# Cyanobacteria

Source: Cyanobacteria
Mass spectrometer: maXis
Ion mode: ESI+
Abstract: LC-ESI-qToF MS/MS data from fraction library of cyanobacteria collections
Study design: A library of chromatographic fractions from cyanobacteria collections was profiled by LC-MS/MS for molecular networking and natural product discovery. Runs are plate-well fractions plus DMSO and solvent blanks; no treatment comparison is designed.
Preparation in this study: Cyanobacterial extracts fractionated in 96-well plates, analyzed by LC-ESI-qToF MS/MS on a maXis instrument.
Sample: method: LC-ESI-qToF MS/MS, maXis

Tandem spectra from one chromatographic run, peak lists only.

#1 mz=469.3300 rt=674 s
200.9577 <9>
202.1090 <10>
298.3506 <8>
313.0135 <7>
330.1656 <7>
330.8604 <8>
336.2218 <10>
426.1632 <7>
450.3355 <14>
450.4749 <8>
466.3608 <7>
466.5334 <86>
467.0917 <19>
467.3734 <10>
467.5363 <31>
469.3267 <100>

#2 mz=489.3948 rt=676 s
133.1055 <24>
216.9222 <26>
226.9496 <59>
233.1532 <24>
264.1565 <24>
322.2318 <24>
334.8109 <24>
341.2292 <24>
352.8960 <47>
367.9123 <26>
376.8843 <32>
419.3740 <22>
423.0135 <23>
437.0543 <26>
441.2251 <26>
448.3778 <24>
451.3539 <29>
486.3549 <16>
487.3219 <30>
487.3723 <21>
487.4149 <38>
487.4547 <40>
487.4881 <26>
489.3959 <100>

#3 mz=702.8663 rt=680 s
46.9866 <12>
132.9887 <9>
158.9200 <10>
158.9662 <33>
161.1079 <11>
193.0839 <14>
214.9961 <9>
222.1136 <8>
225.9565 <11>
226.9502 <100>
228.9492 <9>
235.1440 <14>
258.1553 <11>
259.1380 <8>
263.1229 <9>
272.9008 <9>
287.1580 <8>
346.2150 <8>
358.9283 <8>
359.2182 <11>
362.9283 <31>
363.9192 <9>
375.2215 <10>
378.2347 <8>
388.9033 <9>
398.7221 <11>
419.2566 <8>
430.9157 <69>
432.9237 <20>
492.2421 <9>
498.9004 <16>
502.9507 <9>
633.4843 <14>
699.0084 <16>
699.4930 <15>
699.5488 <9>

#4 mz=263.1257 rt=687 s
183.8219 <8>
190.9846 <8>
218.0499 <15>
219.8493 <9>
221.1201 <10>
223.1075 <7>
239.8408 <9>
242.8785 <11>
243.0513 <7>
246.1173 <9>
252.8794 <8>
260.2916 <11>
261.0232 <7>
261.1341 <72>
263.1262 <100>

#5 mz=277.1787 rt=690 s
123.1255 <9>
131.9716 <7>
136.0032 <7>
161.0978 <8>
221.1172 <7>
230.1645 <8>
233.1119 <7>
251.9319 <7>
262.8329 <7>
263.1520 <8>
274.1517 <6>
275.1119 <7>
275.1332 <5>
275.1644 <11>
277.1780 <100>

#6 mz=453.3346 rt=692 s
144.9857 <7>
170.1518 <6>
184.8904 <5>
187.0386 <23>
188.0510 <7>
216.9267 <10>
226.8581 <6>
226.9466 <6>
254.2878 <6>
261.0191 <5>
282.3488 <5>
297.3312 <6>
343.9192 <6>
379.2304 <6>
409.2231 <6>
413.2616 <6>
429.9733 <5>
436.9556 <5>
450.2226 <6>
450.4380 <6>
451.3918 <6>
451.4397 <6>
453.3328 <100>

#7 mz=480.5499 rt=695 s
226.2528 <4>
228.2325 <17>
229.2234 <6>
229.2475 <5>
243.9565 <8>
254.2814 <5>
255.2121 <4>
256.2726 <8>
257.2602 <10>
365.8049 <5>
414.2712 <5>
426.4681 <6>
441.2804 <5>
441.3180 <6>
462.4843 <5>
465.4595 <4>
478.5042 <7>
480.5498 <100>

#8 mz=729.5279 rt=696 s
179.0666 <84>
199.0722 <38>
219.0977 <100>
220.1318 <15>
221.1129 <56>
226.9501 <27>
233.1133 <48>
246.1645 <18>
259.1282 <20>
273.1106 <16>
275.1571 <15>
285.1439 <26>
287.1634 <18>
291.1215 <33>
292.1241 <16>
331.1518 <85>
333.1669 <15>
370.2540 <18>
371.2140 <16>
385.2344 <42>
386.2328 <21>
387.2552 <22>
401.2301 <29>
403.2422 <18>
430.9126 <32>
456.8348 <15>
555.3964 <23>
595.4365 <18>
683.5206 <34>
684.5232 <26>
685.4284 <25>
685.5402 <24>
686.4398 <17>
726.6271 <21>
727.6234 <20>
729.5269 <37>

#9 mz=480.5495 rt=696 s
108.0785 <9>
110.0928 <7>
158.9675 <7>
161.1100 <7>
197.0031 <7>
228.2268 <8>
234.1091 <6>
242.2876 <7>
251.1199 <7>
256.2607 <6>
258.2666 <7>
265.0596 <6>
302.0056 <6>
342.3659 <6>
354.3606 <8>
411.1122 <6>
414.2701 <6>
415.3280 <8>
427.7503 <6>
428.0797 <5>
435.3497 <6>
442.2999 <6>
477.4395 <6>
477.4808 <6>
478.1682 <5>
478.2726 <6>
478.4823 <5>
478.5353 <9>
480.5477 <100>

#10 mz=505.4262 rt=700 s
177.0504 <22>
209.2272 <29>
226.1414 <27>
226.9563 <20>
228.9576 <23>
235.1306 <22>
254.8776 <27>
255.2845 <25>
256.2578 <37>
263.1093 <22>
279.3026 <30>
284.3512 <32>
286.3113 <28>
299.9304 <22>
301.1588 <27>
302.1820 <24>
320.8586 <31>
375.2205 <22>
388.8551 <27>
395.1008 <23>
440.1551 <35>
456.8417 <33>
484.3638 <26>
485.4156 <30>
485.5560 <26>
502.3408 <20>
502.4182 <24>
502.5141 <25>
503.3823 <22>
503.4297 <46>
503.5045 <29>
503.6122 <16>
505.4214 <100>

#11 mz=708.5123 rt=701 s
158.9683 <9>
226.9517 <11>
235.1306 <11>
272.1444 <8>
316.6897 <8>
321.1932 <8>
429.3449 <9>
432.1166 <8>
439.2041 <29>
440.2031 <13>
441.2039 <8>
472.9266 <8>
474.3790 <16>
486.3678 <8>
494.5619 <9>
495.2655 <69>
496.2749 <27>
497.2689 <11>
498.2803 <10>
505.1300 <9>
536.4162 <9>
551.3239 <68>
552.3307 <17>
553.3454 <9>
554.3149 <10>
566.9066 <8>
607.3948 <25>
608.3932 <8>
637.4263 <8>
663.4557 <52>
664.4471 <30>
665.4580 <12>
705.4756 <12>
705.5222 <11>
706.5872 <9>
708.5117 <100>

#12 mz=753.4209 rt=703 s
137.1262 <6>
144.1070 <6>
155.1088 <6>
219.0917 <6>
226.9494 <11>
236.1537 <6>
243.9367 <6>
253.0886 <6>
279.2826 <6>
287.1688 <5>
327.2388 <6>
342.2185 <5>
362.9316 <5>
409.2377 <6>
412.1943 <6>
442.1658 <7>
446.8908 <6>
447.8897 <5>
496.5688 <5>
497.3053 <5>
508.2120 <6>
534.8635 <7>
607.3843 <6>
615.5077 <5>
668.6682 <6>
685.4335 <100>
686.4370 <37>
687.4305 <13>
695.3522 <6>
702.9093 <6>
709.3802 <14>
710.3810 <19>
711.3893 <21>
712.3821 <16>
751.4660 <5>
753.4232 <13>

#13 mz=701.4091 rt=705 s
90.9725 <3>
156.9984 <4>
158.9645 <11>
179.0688 <4>
184.1595 <4>
226.9512 <32>
227.9571 <3>
233.1871 <4>
235.1302 <4>
249.1619 <4>
275.9399 <3>
294.9372 <9>
350.9555 <4>
355.3878 <3>
356.0597 <7>
362.9265 <25>
430.9138 <76>
431.9235 <11>
438.2863 <4>
461.3705 <4>
487.3513 <4>
498.8985 <15>
526.4275 <4>
549.4240 <3>
566.8834 <16>
573.5077 <3>
634.8591 <4>
663.4443 <4>
685.4348 <4>
685.4943 <3>
697.9841 <4>
698.4846 <12>
698.9843 <7>
699.6119 <4>
699.6592 <4>
701.4089 <100>

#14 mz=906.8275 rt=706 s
126.0889 <12>
162.1170 <9>
172.9404 <11>
216.9200 <9>
218.1471 <9>
226.9515 <100>
241.1781 <14>
242.9336 <10>
243.1757 <11>
243.9416 <17>
244.9262 <9>
245.0997 <10>
247.1413 <10>
250.1588 <10>
294.9340 <14>
341.0854 <9>
343.0585 <13>
362.9266 <14>
400.2365 <10>
473.2279 <9>
498.9044 <17>
538.2537 <14>
565.2278 <15>
634.8704 <21>
685.4401 <22>
702.8649 <10>
738.8977 <9>
768.8541 <9>
770.8516 <18>
830.7532 <10>
838.8203 <14>
887.7277 <11>
889.8104 <10>
903.5597 <14>
904.4349 <10>
904.5688 <15>

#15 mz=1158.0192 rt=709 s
90.9857 <5>
158.9653 <15>
226.9498 <19>
278.8401 <5>
281.0947 <5>
282.9765 <6>
294.9289 <9>
357.0478 <5>
361.2950 <5>
362.9233 <21>
411.8868 <5>
422.8775 <5>
430.9111 <9>
446.8988 <5>
491.2603 <6>
494.5631 <100>
495.4009 <6>
495.5674 <28>
496.5695 <10>
498.9073 <19>
500.9331 <6>
501.4055 <5>
542.8929 <5>
549.0368 <5>
583.8776 <5>
637.4856 <5>
685.4470 <7>
686.4320 <9>
701.4055 <6>
939.5678 <6>
950.5874 <5>
1026.3969 <5>
1069.6938 <6>
1092.2302 <5>
1113.5332 <5>
1123.3312 <5>

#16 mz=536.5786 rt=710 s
109.0989 <11>
197.1311 <9>
205.1619 <9>
213.1288 <11>
226.9546 <8>
252.2028 <13>
254.2805 <9>
256.2585 <19>
282.3176 <12>
282.9935 <8>
284.2932 <42>
285.3051 <9>
289.8006 <11>
308.8053 <11>
312.3303 <9>
318.7923 <11>
323.8129 <9>
336.9351 <10>
367.2097 <8>
374.0608 <10>
445.4236 <9>
469.3737 <10>
492.8722 <9>
494.5100 <9>
494.5419 <10>
504.3159 <14>
507.7992 <12>
533.3198 <20>
533.5371 <10>
533.8700 <7>
534.3481 <9>
534.4401 <13>
534.4769 <11>
534.5255 <14>
536.5779 <100>

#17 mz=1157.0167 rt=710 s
158.9671 <6>
174.0940 <5>
226.9511 <15>
235.9366 <4>
282.3142 <5>
282.9901 <9>
293.1135 <5>
294.2459 <5>
353.1027 <7>
362.9213 <7>
412.1417 <5>
420.8625 <6>
430.7231 <7>
430.9289 <5>
475.9291 <5>
494.5660 <100>
495.3584 <5>
495.5627 <40>
495.8061 <5>
496.5673 <13>
498.8986 <12>
574.3802 <4>
637.1947 <5>
640.8273 <4>
653.8770 <5>
684.5253 <5>
685.5098 <5>
820.8071 <5>
835.6307 <6>
878.6954 <6>
896.7880 <5>
990.7934 <7>
1023.6959 <5>
1050.8035 <6>
1107.1805 <6>
1157.0100 <8>

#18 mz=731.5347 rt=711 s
158.9662 <4>
221.1169 <4>
226.9509 <7>
233.1154 <4>
385.2300 <4>
430.9131 <7>
684.5145 <2>
685.4314 <10>
686.4402 <100>
687.4395 <57>
688.4456 <11>
688.5519 <2>
689.4462 <4>
690.4429 <2>
704.4498 <3>
727.5112 <2>
728.5021 <2>
728.6244 <3>
729.0124 <3>

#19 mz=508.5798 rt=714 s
47.9576 <4>
158.9655 <10>
226.9522 <5>
227.0923 <5>
227.2633 <4>
228.1012 <5>
229.1093 <4>
256.2597 <4>
256.2916 <6>
302.1834 <9>
362.9409 <4>
371.1505 <6>
374.9331 <5>
391.2981 <6>
397.0237 <4>
406.7953 <5>
411.3562 <3>
432.4578 <4>
433.3458 <5>
439.1472 <5>
464.5126 <4>
467.3688 <6>
505.3387 <4>
505.4275 <5>
505.5235 <4>
505.7990 <5>
506.4226 <4>
506.5333 <4>
506.5786 <6>
508.5800 <100>

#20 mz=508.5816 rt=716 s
156.0898 <5>
181.1044 <5>
220.1392 <5>
226.9597 <4>
227.9592 <5>
228.0989 <8>
233.0721 <4>
242.2955 <4>
256.2658 <4>
256.2988 <4>
257.2700 <10>
264.7685 <5>
270.3076 <4>
271.3209 <4>
290.2588 <4>
302.1618 <5>
362.9437 <4>
383.2681 <4>
428.1010 <6>
452.0777 <5>
464.8451 <5>
505.3186 <4>
505.5310 <4>
506.5608 <8>
508.5818 <100>

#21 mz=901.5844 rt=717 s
158.9616 <10>
226.9495 <51>
235.1292 <29>
294.9367 <9>
362.9270 <21>
430.9145 <18>
494.5709 <13>
504.2408 <11>
522.2646 <8>
538.2492 <31>
539.2569 <12>
560.2358 <12>
561.2490 <25>
562.2557 <12>
563.2601 <18>
565.2476 <9>
566.8834 <11>
573.2501 <10>
581.2853 <10>
605.2266 <9>
605.2680 <10>
606.2313 <14>
607.2523 <22>
617.4736 <8>
622.2827 <17>
623.2787 <45>
624.2821 <17>
625.2648 <25>
634.8750 <16>
686.4386 <14>
702.8616 <23>
734.8447 <9>
770.8470 <19>
838.8395 <9>
898.7047 <9>
901.5778 <100>

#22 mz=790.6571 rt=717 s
47.9242 <7>
122.0979 <7>
123.0918 <8>
124.0897 <9>
129.1035 <9>
130.1572 <21>
144.1084 <9>
158.9645 <9>
177.1587 <8>
181.9807 <7>
217.9234 <8>
226.9533 <26>
236.1499 <28>
237.1414 <13>
243.9434 <7>
245.1003 <8>
265.9640 <9>
294.9344 <7>
298.9105 <8>
385.1818 <8>
430.9085 <11>
475.3816 <14>
494.5676 <10>
502.4119 <53>
503.4133 <17>
504.4225 <9>
522.3746 <9>
524.3892 <23>
647.7932 <8>
685.4308 <8>
722.4825 <8>
786.6212 <8>
788.5684 <9>
788.6379 <36>
788.8993 <14>
790.6541 <100>

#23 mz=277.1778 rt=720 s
149.1149 <6>
180.0131 <6>
193.0038 <6>
193.9617 <6>
254.0746 <6>
257.1581 <8>
275.1216 <6>
275.1584 <5>
277.1772 <100>

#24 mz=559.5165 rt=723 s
156.9213 <10>
208.0458 <7>
216.9263 <7>
226.9492 <15>
227.9499 <7>
292.3068 <7>
300.9241 <10>
326.8827 <7>
348.2057 <7>
348.3320 <7>
352.8939 <5>
362.9201 <6>
366.2838 <7>
393.2911 <9>
409.0770 <7>
420.8669 <9>
422.0192 <7>
429.3326 <7>
442.8695 <7>
457.3218 <7>
488.4200 <7>
501.8209 <8>
517.5110 <8>
518.4894 <7>
522.3397 <7>
522.4761 <7>
549.6157 <9>
555.4262 <8>
556.5479 <7>
557.0222 <7>
557.1725 <9>
557.4570 <32>
557.5270 <6>
557.8868 <7>
559.5179 <100>

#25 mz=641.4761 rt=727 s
158.9632 <6>
195.0563 <3>
226.9538 <3>
232.2048 <4>
233.1107 <4>
243.9458 <4>
246.1595 <3>
247.1254 <3>
269.9701 <4>
282.3293 <4>
303.1567 <3>
312.3076 <3>
314.9123 <3>
336.9171 <4>
356.3135 <4>
363.9202 <3>
384.3881 <3>
413.8592 <4>
414.2642 <3>
419.4045 <4>
437.8639 <4>
439.1810 <4>
498.2984 <3>
504.9582 <3>
533.8867 <3>
542.7390 <3>
555.4413 <3>
556.4423 <6>
597.5081 <5>
601.3625 <4>
627.6136 <3>
638.4351 <3>
638.9632 <4>
639.5163 <6>
639.9480 <3>
641.4787 <100>

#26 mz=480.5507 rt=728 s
107.9694 <7>
149.0985 <7>
226.9505 <7>
228.2397 <7>
233.8454 <6>
243.2826 <6>
244.0780 <7>
256.2664 <6>
270.3255 <10>
284.2975 <5>
327.1902 <9>
329.0578 <7>
340.3563 <7>
372.9744 <6>
401.3785 <9>
413.0942 <6>
413.2722 <7>
478.5273 <6>
480.5493 <100>

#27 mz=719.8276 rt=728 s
158.1812 <27>
160.9694 <22>
226.9508 <100>
227.9631 <33>
273.1515 <23>
278.1544 <22>
283.2061 <24>
294.9395 <24>
307.0643 <24>
313.1677 <25>
319.1862 <25>
326.9671 <23>
362.9240 <27>
378.2939 <24>
393.2487 <24>
446.8858 <45>
447.9059 <32>
467.5381 <35>
497.2682 <25>
498.8958 <37>
506.5875 <24>
507.8561 <26>
515.8985 <34>
519.8979 <23>
593.1277 <24>
615.5705 <21>
649.5054 <33>
660.4730 <24>
660.5139 <28>
670.7684 <23>
685.4251 <41>
702.9134 <22>
714.5916 <23>
717.4982 <28>
717.5349 <35>
719.8183 <92>

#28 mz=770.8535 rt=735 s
108.0800 <8>
146.1218 <9>
158.9629 <24>
186.1375 <10>
200.9514 <8>
206.1906 <8>
226.9515 <100>
227.9640 <12>
228.9550 <8>
230.1590 <8>
320.1611 <8>
325.8163 <12>
352.9026 <8>
362.9254 <49>
363.9238 <8>
430.9153 <30>
431.9035 <8>
448.9066 <10>
487.3495 <9>
494.5595 <9>
496.5803 <9>
498.9084 <43>
522.5913 <9>
547.3295 <8>
566.8894 <26>
634.3677 <8>
634.8824 <24>
663.4580 <8>
688.6020 <8>
702.8663 <26>
703.9265 <10>
705.6332 <8>
768.6705 <8>
768.7257 <9>
768.8715 <8>
770.8511 <16>

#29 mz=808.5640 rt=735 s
100.1121 <6>
108.0832 <7>
135.0142 <7>
146.1193 <100>
146.1771 <7>
147.0954 <9>
147.1205 <8>
148.1110 <8>
149.1325 <6>
150.1307 <7>
158.9681 <6>
200.9457 <7>
226.9508 <24>
228.9557 <7>
236.1856 <6>
260.1424 <7>
265.9593 <6>
306.9595 <7>
329.0865 <6>
419.3036 <7>
421.3508 <6>
430.9119 <7>
447.4109 <6>
523.6438 <7>
529.4669 <7>
535.9486 <8>
538.9293 <9>
540.8809 <11>
645.4918 <8>
651.4601 <6>
670.6083 <6>
718.5231 <6>
725.5606 <10>
726.5544 <6>
740.6123 <6>
805.5939 <7>

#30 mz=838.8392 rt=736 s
95.1234 <5>
149.9476 <6>
158.9658 <9>
159.9606 <6>
162.9956 <8>
215.1831 <5>
216.9297 <7>
226.9533 <100>
227.9532 <7>
228.9511 <6>
294.9410 <10>
321.0944 <5>
331.2234 <7>
362.9268 <15>
365.2116 <5>
369.1972 <5>
430.9098 <22>
498.9012 <12>
540.8848 <6>
546.5096 <6>
566.7995 <6>
566.8876 <29>
567.8709 <5>
582.4386 <5>
583.2843 <7>
586.2153 <5>
650.3472 <6>
675.3627 <5>
691.4661 <6>
698.4708 <5>
702.8617 <31>
707.6428 <6>
752.5809 <5>
770.8494 <13>
835.7197 <6>
836.6528 <7>
